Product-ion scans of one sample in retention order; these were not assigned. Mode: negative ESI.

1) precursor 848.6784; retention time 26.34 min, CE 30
255.2331;100.0, 339.3268;33.5, 173.0462;29.2, 283.2645;7.7, 842.2614;5.3, 698.5901;4.9, 659.9642;4.6, 302.1130;4.5, 184.9864;4.3, 135.1713;4.3

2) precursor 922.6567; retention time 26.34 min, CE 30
281.2486;100.0, 393.3741;33.1, 282.2518;5.1, 140.0128;4.4, 196.0387;2.5, 590.4205;2.2

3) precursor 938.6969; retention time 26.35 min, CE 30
112.9867;100.0, 281.2483;23.1, 393.3736;5.6, 806.1030;3.6, 353.1169;3.0, 767.6808;3.0, 349.9450;2.9, 788.1591;2.8, 101.9429;2.8, 180.9194;2.7

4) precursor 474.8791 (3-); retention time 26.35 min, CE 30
541.4702;100.0, 840.2618;96.4, 1211.9470;94.8, 311.0119;94.6, 817.8965;91.6, 865.2595;89.8, 1175.4548;88.4, 205.0110;87.9, 950.2861;84.6, 170.3807;83.2

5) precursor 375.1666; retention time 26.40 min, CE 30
143.0725;100.0, 102.9577;84.8, 97.0304;65.1, 329.1611;56.2, 87.0094;56.0, 112.9867;54.3, 209.0808;51.1, 294.9999;51.0, 228.8527;50.0, 103.8482;46.2

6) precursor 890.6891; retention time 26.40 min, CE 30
255.2329;100.0, 227.2021;64.4, 395.3901;26.8, 367.3580;16.0, 69.8936;12.3, 256.2361;10.5, 168.0437;9.4, 535.6810;2.4, 124.8533;2.4, 381.1108;2.4

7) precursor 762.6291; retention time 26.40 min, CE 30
112.9866;100.0, 68.9958;30.8, 504.2948;3.7, 592.3580;3.6, 365.4303;3.5, 745.3982;3.4, 85.0666;3.4, 716.1243;3.4, 685.5345;3.2, 657.4070;3.1

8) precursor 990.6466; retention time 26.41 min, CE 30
281.2487;100.0, 393.3733;35.6, 282.2518;5.0, 303.3280;4.0, 539.9327;3.7, 112.9867;3.6, 227.9184;3.6, 311.2060;3.5, 98.0701;3.2, 439.3171;3.1

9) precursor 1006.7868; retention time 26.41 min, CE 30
281.2486;100.0, 112.9866;14.1, 303.2332;8.0, 304.2361;4.2, 78.9593;3.2, 227.9327;3.0, 282.2519;2.9, 595.3682;2.5, 625.8383;2.4, 597.2098;2.3

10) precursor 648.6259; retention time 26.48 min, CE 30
392.3900;100.0, 237.2227;35.9, 349.3478;25.0, 263.2379;22.8, 366.3744;21.6, 408.3850;15.1, 367.3584;14.2, 618.6219;13.3, 648.6319;9.9, 616.6064;8.4

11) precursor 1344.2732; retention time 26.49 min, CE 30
648.6321;100.0, 649.6353;92.7, 392.3902;54.7, 393.3929;20.1, 263.2379;17.9, 366.3746;16.8, 349.3473;16.4, 618.6215;15.4, 237.2230;14.8, 619.6260;10.7

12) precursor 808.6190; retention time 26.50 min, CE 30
115.9217;100.0, 97.0668;31.7, 158.9760;28.3, 159.0670;15.6, 101.0255;12.3, 130.9847;4.5, 57.0344;3.7, 127.1195;3.4, 530.8360;3.4, 395.9568;3.3

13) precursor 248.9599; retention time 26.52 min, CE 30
112.9867;100.0, 228.9898;3.1, 103.9212;2.9

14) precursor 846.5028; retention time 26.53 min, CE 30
112.9867;100.0, 130.9931;78.8, 674.7974;70.8, 763.4478;68.8, 758.9205;62.4, 536.7175;62.0, 720.4224;60.6, 220.7838;58.3, 73.0299;57.1, 62.9197;54.2

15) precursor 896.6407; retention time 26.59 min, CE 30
281.2486;100.0, 367.3585;32.5, 253.2175;5.1, 282.2523;3.6, 140.0127;3.5, 196.0385;2.8

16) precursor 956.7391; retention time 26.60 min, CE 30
281.2486;100.0, 407.3896;42.3, 112.9867;24.4, 282.2522;7.7, 267.2328;7.3, 295.2645;7.0, 421.4060;5.5, 168.0436;2.9, 408.3936;2.9, 828.7037;2.6

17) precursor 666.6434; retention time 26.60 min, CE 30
359.9976;100.0, 460.7358;89.8, 272.2495;85.7, 493.2367;82.3, 61.0012;77.1, 166.8918;76.2, 198.1637;72.5

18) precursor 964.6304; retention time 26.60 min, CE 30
281.2487;100.0, 367.3585;26.7, 253.2175;4.4, 282.2516;3.4, 564.4043;3.3, 112.9868;3.3, 828.6548;2.9, 492.7394;2.8, 109.9925;2.6, 421.8958;2.5

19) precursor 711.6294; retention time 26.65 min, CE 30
61.9882;100.0, 402.2140;7.2, 118.1186;7.1, 703.1951;6.8, 161.8089;6.5, 354.0355;6.3, 65.8952;6.0, 66.0089;5.3

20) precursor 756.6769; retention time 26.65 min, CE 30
259.3275;100.0, 383.2679;99.2, 205.8789;89.7, 69.0966;86.5, 528.9304;84.4, 397.4106;80.3, 189.0247;79.3, 158.0629;78.3, 251.7979;76.4

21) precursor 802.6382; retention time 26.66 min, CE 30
255.2331;100.0, 367.3585;29.4, 140.0129;3.4, 112.9869;3.1, 185.9744;2.7, 104.1138;2.7, 308.6673;2.6, 101.8506;2.3, 176.9762;2.3

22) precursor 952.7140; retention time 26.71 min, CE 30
112.9867;100.0, 115.9217;3.0, 68.9958;2.5, 71.0476;2.5, 71.0492;2.5, 854.5358;2.1, 535.6352;2.0

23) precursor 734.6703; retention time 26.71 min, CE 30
432.4211;100.0, 662.6027;76.5, 165.0589;69.9, 549.4446;67.2, 511.9906;61.3, 80.0570;60.5, 450.2801;57.0, 502.8661;55.5, 199.2136;55.0, 71.0229;55.0

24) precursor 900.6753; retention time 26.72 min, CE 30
395.3897;100.0, 393.3742;66.4, 152.9967;53.1, 281.2487;35.9, 78.9594;30.0, 531.3824;14.4, 549.3900;4.8, 550.2070;3.9, 530.6343;3.7, 464.3162;3.7

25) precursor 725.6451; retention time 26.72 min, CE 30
61.9882;100.0, 67.9836;4.1, 348.9247;3.7, 405.4753;3.7, 403.1881;3.6, 461.7837;3.4, 193.0633;3.4, 172.1372;3.2, 204.9419;3.2, 431.5088;3.1

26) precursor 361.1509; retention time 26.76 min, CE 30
99.0462;100.0, 87.0094;95.6, 112.9867;80.1, 57.0343;72.0, 223.1784;58.4, 255.8667;51.6, 70.0838;49.6, 248.0217;49.1, 61.9883;48.4, 324.2487;48.0

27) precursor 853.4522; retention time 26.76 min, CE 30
61.9882;100.0, 97.2622;3.2

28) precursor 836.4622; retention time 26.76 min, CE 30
574.1601;100.0, 574.8724;95.0, 696.2957;92.6, 618.9764;90.7, 96.0496;87.0, 672.2089;86.4, 59.0780;85.3, 444.2409;85.2, 612.5665;85.2, 62.9061;83.9

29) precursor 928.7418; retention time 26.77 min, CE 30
281.2487;100.0, 393.3739;41.8, 419.3897;12.2, 309.2804;5.4, 604.4727;5.3, 282.2520;3.6, 474.3340;3.3, 228.9506;2.8, 117.0829;2.8, 897.8181;2.8

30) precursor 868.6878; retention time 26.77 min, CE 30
281.2486;100.0, 407.3899;33.0, 295.2643;10.3, 140.0128;8.0, 282.2515;4.4, 196.0380;4.4, 408.3931;3.6, 393.3741;2.7, 267.2328;2.7, 526.7866;2.6

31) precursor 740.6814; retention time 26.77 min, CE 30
438.4325;100.0, 267.2319;73.2, 395.3884;43.0, 450.4326;40.0, 694.6762;40.0, 61.9883;35.4, 482.3628;23.2, 426.9702;20.6, 448.0214;19.9, 167.9614;19.3

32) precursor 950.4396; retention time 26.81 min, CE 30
115.9217;100.0, 158.9761;18.4, 305.2489;3.0, 394.0681;2.9, 196.7738;2.8, 352.7303;2.8, 72.9395;2.7, 82.0016;2.7, 67.0558;2.7, 355.8781;2.6

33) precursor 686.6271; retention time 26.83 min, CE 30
97.2617;100.0, 157.7422;10.9, 99.2665;10.6, 87.3995;10.3, 60.0625;10.2, 257.4280;10.2, 190.1150;9.9, 62.2666;9.6, 95.2727;9.5, 71.5648;9.2

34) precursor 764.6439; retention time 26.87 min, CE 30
112.9867;100.0, 746.4543;54.4, 235.9746;53.8, 182.0101;49.8, 228.9659;49.0, 636.6386;48.1, 77.0591;47.3, 119.0346;46.4, 67.0689;45.4, 93.9574;45.3

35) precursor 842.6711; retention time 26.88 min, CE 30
281.2485;100.0, 267.2331;28.4, 381.3740;27.9, 295.2645;8.8, 395.3889;7.8, 282.2515;3.7, 196.0380;2.2

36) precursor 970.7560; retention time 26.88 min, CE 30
281.2486;100.0, 421.4052;53.9, 393.3745;16.2, 112.9867;15.2, 309.2794;11.7, 282.2522;7.9, 422.4099;6.1, 168.0437;5.7

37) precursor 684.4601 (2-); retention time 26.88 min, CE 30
253.2174;100.0, 279.2328;26.4, 152.9966;16.4, 97.2628;12.6, 254.2212;12.0, 97.2594;4.0, 389.2089;4.0, 1080.5923;2.2, 1196.8180;2.2, 393.7176;2.1

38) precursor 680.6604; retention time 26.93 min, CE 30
70.0870;100.0, 446.2793;48.2, 84.9854;46.9, 452.2575;46.4, 153.1140;45.1, 532.1235;44.8, 441.6763;44.1, 59.0708;44.0, 623.5925;41.1, 70.0854;40.5

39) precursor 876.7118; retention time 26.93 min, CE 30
255.2331;100.0, 578.4550;4.7, 560.4465;2.1

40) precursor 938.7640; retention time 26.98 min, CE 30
281.2485;100.0, 255.2330;10.1, 280.2573;6.1, 689.2939;6.0, 691.7915;5.9, 576.4524;5.7, 902.8497;5.4, 474.9721;5.0, 74.8795;4.8

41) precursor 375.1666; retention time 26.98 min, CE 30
165.0881;100.0, 329.1602;94.4, 167.8079;81.6, 260.9892;80.8, 140.9950;79.4, 70.9113;76.4, 115.0869;74.1, 65.9817;71.6, 166.0104;69.3, 68.9961;68.7

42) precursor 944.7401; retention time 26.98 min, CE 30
255.2331;100.0, 421.4055;84.3, 281.2486;14.5, 112.9867;14.1, 393.3739;8.5, 168.0438;8.0, 395.3900;7.7, 422.4091;5.9, 283.2643;4.5, 224.0697;3.9

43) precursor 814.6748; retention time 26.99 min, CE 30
393.3738;100.0, 365.3426;24.1, 255.2332;22.5, 438.2990;7.5, 281.2488;6.0, 227.8444;5.2, 493.2057;4.0, 635.0469;4.0, 80.0089;3.8, 326.9625;3.7

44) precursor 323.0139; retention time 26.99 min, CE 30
198.9996;100.0, 219.0051;90.6, 192.9899;19.8, 61.9882;19.5, 178.9934;19.4, 239.0115;15.5, 282.9816;15.3, 262.9944;14.6, 302.9866;14.3, 216.9896;14.0

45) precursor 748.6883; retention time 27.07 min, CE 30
544.1655;100.0, 418.4052;92.5, 104.9943;90.8, 99.9008;88.2, 506.4367;84.0, 68.8887;82.9, 318.3655;79.9, 211.7650;79.7, 148.9126;73.1, 141.9435;72.5

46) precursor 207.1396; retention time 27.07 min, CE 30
207.1396;100.0, 162.9837;59.2, 118.9940;12.6, 186.9994;8.5, 166.9935;6.4, 163.0045;4.8, 139.0017;2.0, 145.0096;2.0, 103.9212;1.7, 92.9965;1.5

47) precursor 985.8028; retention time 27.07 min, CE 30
669.5361;100.0, 255.2330;97.8, 168.0437;56.9, 78.9593;23.3, 670.5392;15.5, 283.2639;12.0, 641.5045;11.8, 925.7784;10.8, 687.5480;5.7, 256.2362;5.0

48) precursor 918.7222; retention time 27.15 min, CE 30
255.2331;100.0, 395.3898;54.6, 168.0436;4.0, 396.3930;3.4, 256.2364;3.0, 224.0695;2.6, 620.4698;2.6

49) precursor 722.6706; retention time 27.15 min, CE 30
420.4216;100.0, 676.6683;48.8, 263.2383;31.7, 377.3794;29.6, 237.2226;29.1, 646.6525;25.0, 394.4055;23.2, 395.3890;22.0, 644.6374;19.6, 436.4168;18.6

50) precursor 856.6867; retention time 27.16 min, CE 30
281.2486;100.0, 395.3899;31.1, 140.0130;4.5, 393.3743;4.3, 283.2639;3.1, 282.2517;2.6, 309.2792;2.5

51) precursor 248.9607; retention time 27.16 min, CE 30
112.9866;100.0, 154.9745;3.9

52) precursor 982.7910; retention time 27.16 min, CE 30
281.2486;100.0, 283.2643;29.3, 255.2332;7.8, 282.2523;3.6

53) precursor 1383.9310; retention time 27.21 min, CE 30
279.2328;100.0, 253.2173;94.2, 152.9967;84.9, 267.2328;45.2, 415.2275;15.9, 389.2093;10.9, 241.2174;9.7, 281.2479;4.8, 407.2206;4.7, 433.2348;4.5

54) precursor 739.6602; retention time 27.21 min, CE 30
61.9882;100.0

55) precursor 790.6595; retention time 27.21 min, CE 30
112.9866;100.0, 68.9957;27.3, 631.3374;2.5, 263.9846;2.4, 696.3876;2.3, 564.7087;2.3, 156.8706;2.2, 653.5866;2.2

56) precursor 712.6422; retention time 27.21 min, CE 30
427.3211;100.0, 61.9882;86.4, 470.5013;85.4, 54.0427;85.4, 229.1979;83.8, 597.8692;78.7, 650.3716;78.6, 201.1299;75.5, 364.0248;75.1, 84.0195;74.4

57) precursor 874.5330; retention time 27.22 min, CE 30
836.9899;100.0, 429.1118;95.9, 267.9922;90.6, 328.2774;90.3, 688.0880;86.6, 72.0426;85.5, 350.9031;82.5

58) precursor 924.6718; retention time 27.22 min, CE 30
281.2486;100.0, 395.3900;26.9, 140.0127;2.1

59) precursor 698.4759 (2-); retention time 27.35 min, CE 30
253.2174;100.0, 281.2487;58.7, 279.2330;46.6, 152.9967;25.9, 254.2210;12.9, 97.2614;9.3, 280.2371;8.6, 282.2519;7.8, 389.2106;7.0, 415.2267;4.7

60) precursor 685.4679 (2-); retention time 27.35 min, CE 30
253.2173;100.0, 281.2485;53.2, 97.2622;39.7, 279.2328;30.1, 227.2019;22.6, 152.9967;22.3, 254.2205;14.3, 282.2527;5.4, 546.0158;4.6, 588.5539;4.5

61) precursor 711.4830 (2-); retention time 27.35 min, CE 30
279.2330;100.0, 281.2486;66.5, 253.2175;62.7, 152.9967;23.3, 280.2365;10.0, 415.2271;8.3, 282.2517;6.4, 254.2205;5.9, 389.2101;4.5, 305.2489;2.3

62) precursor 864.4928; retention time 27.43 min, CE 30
259.2990;100.0, 409.4423;94.2, 67.9854;89.6, 337.0059;85.9, 246.1942;85.2, 249.3131;80.8, 237.9453;79.5

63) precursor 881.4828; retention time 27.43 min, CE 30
61.9882;100.0

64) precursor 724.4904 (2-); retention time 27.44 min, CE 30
279.2329;100.0, 281.2486;54.1, 152.9966;19.8, 253.2173;16.7, 305.2486;13.1, 280.2364;10.1, 415.2262;9.9, 678.6810;6.6, 282.2514;4.6

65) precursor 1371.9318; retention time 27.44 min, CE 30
253.2173;100.0, 152.9967;88.3, 279.2328;74.5, 281.2486;35.4, 227.2021;35.3, 255.2330;24.2, 389.2101;20.4, 407.2208;14.6, 415.2257;4.6, 363.1940;3.5

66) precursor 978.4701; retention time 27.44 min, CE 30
115.9217;100.0, 158.9760;16.8, 548.5733;3.7, 746.7943;3.2, 737.2216;3.1, 176.0346;3.1, 546.2675;2.8, 366.0143;2.8, 119.8432;2.8, 126.0801;2.7

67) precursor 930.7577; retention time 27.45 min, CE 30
421.4052;100.0, 395.3915;32.7, 393.3740;16.2, 281.2482;4.9, 422.4088;4.7, 466.3307;4.5, 443.7067;4.1, 482.8650;4.0, 411.6866;3.9, 270.8146;3.8

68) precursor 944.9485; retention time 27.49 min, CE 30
281.2488;100.0, 168.9903;85.4, 276.7229;81.2, 717.7436;74.8, 259.2151;72.1, 642.7988;71.3, 69.9584;70.4, 676.4835;68.9, 156.9742;67.9, 130.8300;66.9

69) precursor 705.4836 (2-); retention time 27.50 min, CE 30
253.2174;100.0, 281.2486;99.1, 279.2331;92.1, 267.2329;80.3, 152.9967;35.3, 280.2361;18.2, 268.2361;8.2, 295.2655;7.6, 415.2259;7.3, 254.2208;6.7

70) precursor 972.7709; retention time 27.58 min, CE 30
281.2487;100.0, 423.4211;48.3, 421.4051;30.8, 255.2329;9.2, 224.0694;5.8, 395.3896;5.7, 283.2640;4.6, 449.4391;4.0, 309.2797;3.8, 112.9867;3.5

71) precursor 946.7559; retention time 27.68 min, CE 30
255.2330;100.0, 423.4209;84.9, 395.3887;28.2, 69.9978;15.0, 822.0091;4.8, 930.7854;4.7, 672.1452;4.5, 561.8539;4.4, 794.6092;4.2, 312.6838;4.2

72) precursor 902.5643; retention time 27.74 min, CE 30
791.8521;100.0, 213.0648;98.1, 414.2820;96.7, 769.7430;91.0, 186.0463;84.1, 164.9847;78.3, 651.7976;77.1, 110.0262;73.8, 70.0663;72.4, 97.0687;66.7

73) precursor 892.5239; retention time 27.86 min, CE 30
71.0478;100.0, 400.4006;66.9, 369.9986;63.3, 642.8245;55.4, 625.9308;54.6, 314.1664;50.9, 387.7133;50.5, 507.2973;50.2, 679.2601;49.6, 553.8438;48.7

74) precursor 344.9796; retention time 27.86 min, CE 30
280.9832;100.0, 112.9866;45.5, 87.0094;38.3, 115.9215;10.7, 245.0056;9.7, 153.0753;9.4, 202.9306;7.8

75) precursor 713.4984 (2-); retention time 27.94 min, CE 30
281.2486;100.0, 253.2174;15.8, 152.9967;13.0, 255.2330;10.3, 279.2330;9.7, 282.2523;9.1

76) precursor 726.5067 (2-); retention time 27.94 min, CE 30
281.2487;100.0, 279.2330;27.2, 152.9967;15.2, 282.2519;14.0, 417.2419;5.3, 415.2257;3.9, 280.2367;2.9

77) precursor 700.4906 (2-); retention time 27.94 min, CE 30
281.2486;100.0, 255.2331;42.4, 253.2173;32.1, 97.2606;28.1, 152.9968;16.1, 282.2521;8.3, 97.2641;4.3, 256.2364;4.2, 389.2114;2.8, 391.2247;2.5

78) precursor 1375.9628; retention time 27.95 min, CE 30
281.2486;100.0, 255.2331;99.7, 152.9967;90.4, 227.2021;77.8, 363.1942;24.6, 391.2261;23.9, 417.2419;13.1, 409.2361;12.5, 381.2054;9.9, 253.2174;6.2

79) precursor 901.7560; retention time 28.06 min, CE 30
69.9977;100.0, 257.9525;24.0, 364.8622;22.3, 482.2799;21.1, 77.0489;20.8, 694.9097;20.7, 780.7372;20.2, 123.9999;19.9, 411.6646;18.9, 82.9786;18.7

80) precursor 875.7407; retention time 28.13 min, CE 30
180.0955;100.0, 87.1163;95.4, 736.5095;91.1, 209.1737;89.2, 495.9269;87.1, 350.2433;85.7, 380.8742;85.2, 132.0769;85.0, 277.6996;82.4

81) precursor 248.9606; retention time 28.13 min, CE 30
112.9867;100.0, 228.9897;6.0, 154.9747;5.5, 103.9213;4.3, 204.9808;2.2

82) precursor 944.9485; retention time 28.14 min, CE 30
168.9904;100.0, 798.6998;30.3, 896.7026;30.1, 269.0123;28.1, 361.6771;27.6, 492.8298;25.7, 119.0199;25.5

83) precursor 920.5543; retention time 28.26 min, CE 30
852.8404;100.0, 554.8066;94.4, 519.3941;91.1, 629.0836;90.5, 652.8046;84.0, 285.9110;81.9, 688.2568;81.0, 706.8953;77.7, 141.9121;76.0

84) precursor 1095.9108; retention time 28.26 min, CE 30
168.0439;100.0, 753.6319;83.7, 281.2487;71.1, 779.6487;56.9, 751.6177;51.1, 78.9593;33.6, 283.2637;28.5, 255.2325;28.1, 1035.8835;23.7, 228.0153;8.6

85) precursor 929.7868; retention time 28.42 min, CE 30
297.7223;100.0, 76.9690;83.6, 606.3758;83.4, 70.9765;77.5

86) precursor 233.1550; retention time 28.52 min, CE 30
233.1549;100.0, 83.0507;1.8

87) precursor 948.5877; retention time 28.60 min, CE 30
615.2264;100.0, 520.8127;94.8, 206.9010;94.5, 160.0294;91.5, 333.1780;91.1, 357.0720;89.2, 231.7407;86.7, 559.8887;86.1, 112.9084;85.5, 306.3338;85.4

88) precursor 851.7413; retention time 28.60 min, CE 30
97.2631;100.0, 97.2597;43.8, 519.4918;15.0, 107.3695;13.7, 170.2973;13.4, 510.6541;13.3, 101.6257;13.0, 106.9296;12.8, 98.2067;12.6, 62.4931;12.2

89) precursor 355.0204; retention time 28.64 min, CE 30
231.0059;100.0, 274.9949;20.7, 210.9993;19.7, 251.0117;17.7, 337.9498;16.0, 59.0137;14.4, 312.0404;14.1, 307.0042;12.4, 244.2960;11.6, 89.8654;11.2

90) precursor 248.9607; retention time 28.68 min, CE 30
112.9867;100.0, 154.9746;2.1

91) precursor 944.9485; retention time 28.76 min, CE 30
168.9900;100.0, 916.7784;32.9, 775.9682;28.3, 910.0751;27.2, 715.6328;26.8, 908.4265;25.8, 491.5986;24.9, 247.2978;24.7, 169.1229;23.7, 246.9819;23.7

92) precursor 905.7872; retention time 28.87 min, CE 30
380.7204;100.0, 351.6736;93.7, 612.1321;87.0, 162.9324;86.2, 275.3116;85.7, 78.0340;84.4, 165.0110;82.6, 211.0360;81.2, 85.9011;77.9

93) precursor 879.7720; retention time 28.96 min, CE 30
69.0718;100.0, 617.5299;12.4, 722.3867;12.1, 446.1172;10.8, 361.4117;10.6, 617.8497;10.6, 439.0249;10.3, 305.9066;10.2, 76.8729;9.7, 101.9683;9.2

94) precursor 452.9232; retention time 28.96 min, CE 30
112.9866;100.0, 69.0690;39.7, 136.0277;5.4, 112.1541;5.1, 142.1822;4.3, 91.9487;4.0

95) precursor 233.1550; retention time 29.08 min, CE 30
233.1549;100.0, 83.0507;2.1

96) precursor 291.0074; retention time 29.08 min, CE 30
186.9993;100.0, 207.0057;48.7, 87.0094;31.0, 112.9866;29.2, 166.9932;10.0, 230.9885;8.2, 271.0005;6.8, 227.0115;6.2, 291.0067;5.7, 154.9971;5.6

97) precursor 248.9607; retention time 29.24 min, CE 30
112.9867;100.0

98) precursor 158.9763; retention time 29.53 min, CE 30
115.9217;100.0, 97.0669;24.9, 57.0343;6.6, 115.0774;5.4, 101.0254;5.3, 116.9219;3.9, 130.9845;3.5, 116.9295;2.4

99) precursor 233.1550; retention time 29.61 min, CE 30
233.1549;100.0, 83.0507;1.5

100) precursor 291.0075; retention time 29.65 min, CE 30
186.9994;100.0, 207.0056;46.9, 87.0093;32.5, 112.9865;19.4, 227.0121;6.8, 154.9970;6.7, 230.9890;6.7, 86.9870;5.6, 291.0077;5.6, 166.9934;5.1

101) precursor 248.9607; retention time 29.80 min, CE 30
112.9867;100.0

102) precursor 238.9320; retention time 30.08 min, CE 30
102.9578;100.0, 195.1397;38.6, 223.0286;16.0, 154.0642;4.6, 112.9867;4.3, 111.0461;3.5, 59.0135;3.5, 130.9935;3.4, 170.9880;3.3, 151.1137;3.3

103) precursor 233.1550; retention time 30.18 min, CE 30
233.1549;100.0, 83.0506;1.8

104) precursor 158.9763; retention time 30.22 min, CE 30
115.9217;100.0, 97.0669;16.2, 57.0343;4.9, 115.0774;4.2, 101.0254;4.1, 116.9219;3.7, 130.9846;2.8, 116.9295;2.0

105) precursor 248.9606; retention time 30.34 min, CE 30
112.9867;100.0

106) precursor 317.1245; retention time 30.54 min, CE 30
112.9867;100.0

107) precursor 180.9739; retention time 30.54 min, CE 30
112.9867;100.0, 136.9845;7.7, 86.9870;7.4, 68.9957;4.4, 68.9144;3.0

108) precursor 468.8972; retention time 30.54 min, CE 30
112.9867;100.0, 69.0281;26.3, 129.9767;17.9, 180.9739;8.3, 69.0260;7.4, 284.9955;5.7, 250.9374;4.0, 283.8012;4.0, 323.0950;3.9, 61.9882;3.9

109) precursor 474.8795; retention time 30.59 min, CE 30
69.0113;100.0, 321.8701;12.9, 400.4415;12.6, 328.9043;12.4, 235.7700;12.4, 203.8024;11.6, 147.1749;11.5

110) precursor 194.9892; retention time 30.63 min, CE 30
130.9935;100.0, 131.9970;2.8, 194.9901;2.2

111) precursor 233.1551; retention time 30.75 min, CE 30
233.1550;100.0, 83.0507;1.6

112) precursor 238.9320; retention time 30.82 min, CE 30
102.9578;100.0, 195.1396;25.8, 223.0287;13.1, 112.9867;11.2, 170.9886;3.4, 127.0774;2.9, 154.0645;2.8, 154.9934;2.3

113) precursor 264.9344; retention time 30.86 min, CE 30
112.9867;100.0, 61.9883;24.5, 68.9957;15.0, 129.9766;13.1, 69.9437;7.3, 130.9934;3.8, 224.9979;3.3, 96.9609;3.1, 216.9890;2.3, 212.0774;2.3

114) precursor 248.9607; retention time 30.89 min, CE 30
112.9867;100.0

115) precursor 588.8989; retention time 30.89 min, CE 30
112.9868;100.0, 69.1016;75.7, 180.9740;14.0, 404.6967;10.6, 562.7278;9.7, 492.4715;9.6, 544.2432;8.9, 478.4677;8.7, 89.9006;8.5, 549.0255;8.5

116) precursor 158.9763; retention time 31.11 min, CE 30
115.9217;100.0, 97.0669;12.3, 116.9219;4.5, 57.0343;3.5, 115.0775;3.3, 116.9295;2.3, 101.0254;2.3

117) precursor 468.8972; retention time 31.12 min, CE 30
112.9867;100.0, 129.9767;26.0, 69.0298;25.1, 61.9882;15.2, 180.9736;8.5, 69.0278;8.3, 305.0023;7.5, 91.9314;4.1, 73.8746;4.1, 312.7517;3.9

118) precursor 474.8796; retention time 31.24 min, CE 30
69.0136;100.0, 112.9868;14.9, 320.9342;12.6, 115.9817;12.0, 66.9737;10.6

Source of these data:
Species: Homo sapiens
Acquired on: Thermo Q Exactive Orbitrap
Sample: strain: MiaPaCa-2; extract: methanol/MTBE/water lipid extraction (upper MTBE phase); material: pancreatic cancer cells; chromatography: Reversed phase; Cadenza CD-C18 HPLC column (3.0 μm) 2.0 mm i.d. x 150 mm length (Imtakt, CD025)
Title: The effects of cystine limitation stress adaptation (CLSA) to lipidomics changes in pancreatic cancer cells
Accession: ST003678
